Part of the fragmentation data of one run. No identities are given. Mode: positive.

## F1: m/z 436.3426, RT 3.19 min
-----
77.8749[3]
79.9429[3]
104.9136[3]
149.0233[100]
150.0280[11]
167.0360[22]
191.8424[3]
-----

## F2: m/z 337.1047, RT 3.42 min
-----
149.0729[14]
296.1526[4]
302.0122[3]
337.1039[100]
-----

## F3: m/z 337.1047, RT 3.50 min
-----
128.0333[3]
132.1311[3]
149.0730[18]
213.1141[3]
291.1532[3]
337.1040[100]
-----

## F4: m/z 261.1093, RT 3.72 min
-----
89.0901[18]
90.9781[100]
149.0243[24]
165.8742[16]
173.1345[21]
175.0290[22]
207.8043[19]
220.2226[17]
237.9099[22]
246.2124[18]
246.2376[16]
-----

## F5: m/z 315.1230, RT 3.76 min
-----
105.0351[17]
149.0597[100]
150.0633[10]
232.9307[3]
-----

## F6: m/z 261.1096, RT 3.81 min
-----
81.0714[4]
88.0768[6]
90.9782[23]
91.0302[4]
99.0354[4]
102.9040[4]
122.0827[8]
123.9107[5]
149.0247[9]
165.2018[4]
175.0296[7]
214.2199[48]
237.9118[5]
261.1091[100]
-----

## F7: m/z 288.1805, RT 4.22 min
-----
90.9771[100]
95.0866[5]
100.8810[5]
113.0616[7]
124.0871[50]
154.8121[6]
158.9664[19]
159.8963[5]
165.1158[32]
166.0999[40]
167.2053[5]
207.1402[6]
220.9345[36]
243.1416[7]
247.1733[6]
261.1615[6]
267.0602[7]
-----

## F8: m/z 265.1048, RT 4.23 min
-----
81.0717[57]
99.0455[83]
146.1015[60]
197.8435[69]
220.9087[100]
-----

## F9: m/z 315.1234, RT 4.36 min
-----
105.0350[20]
149.0597[100]
150.0632[11]
164.0720[2]
232.9320[8]
-----

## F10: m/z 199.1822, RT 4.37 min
-----
81.0713[20]
83.0868[20]
85.0659[6]
88.9698[9]
90.9487[5]
93.0712[15]
95.0505[22]
95.0865[12]
100.0773[41]
107.0865[8]
107.9522[5]
109.1027[17]
111.0815[5]
111.1185[5]
114.0562[5]
114.9728[9]
121.1025[5]
123.0454[7]
125.0039[5]
125.9630[16]
128.9509[100]
135.9471[35]
140.0486[26]
141.0930[5]
146.9613[65]
153.9583[21]
155.0718[6]
155.9763[6]
158.1558[5]
158.9615[37]
163.1500[6]
169.0503[5]
176.9733[8]
177.9588[5]
181.0881[5]
199.1813[68]
-----

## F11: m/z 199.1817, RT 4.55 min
-----
81.0711[9]
83.0870[18]
88.9693[14]
93.0711[9]
95.0506[18]
95.0866[10]
96.9629[5]
97.1023[7]
99.0818[6]
100.0761[42]
102.0926[8]
106.9935[5]
107.0868[19]
107.9517[7]
109.1022[9]
114.0560[5]
114.9727[9]
117.1033[5]
125.0037[8]
125.9624[11]
128.9525[100]
131.9755[9]
135.0818[6]
135.9471[40]
140.0486[39]
146.9613[57]
153.0925[6]
153.9581[23]
155.0719[8]
155.9760[8]
158.9616[36]
176.9735[18]
177.9578[8]
181.0506[6]
181.0879[7]
199.1809[69]
-----

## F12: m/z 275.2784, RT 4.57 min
-----
76.9723[3]
88.0770[5]
96.1174[2]
99.9874[29]
102.0928[3]
105.0411[2]
106.0871[3]
117.9978[19]
136.0094[3]
170.9588[3]
188.9703[9]
206.9826[14]
211.9847[20]
229.9984[15]
235.1722[10]
260.7223[3]
275.2770[100]
-----

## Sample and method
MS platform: Q Exactive
This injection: run type: blank
Study: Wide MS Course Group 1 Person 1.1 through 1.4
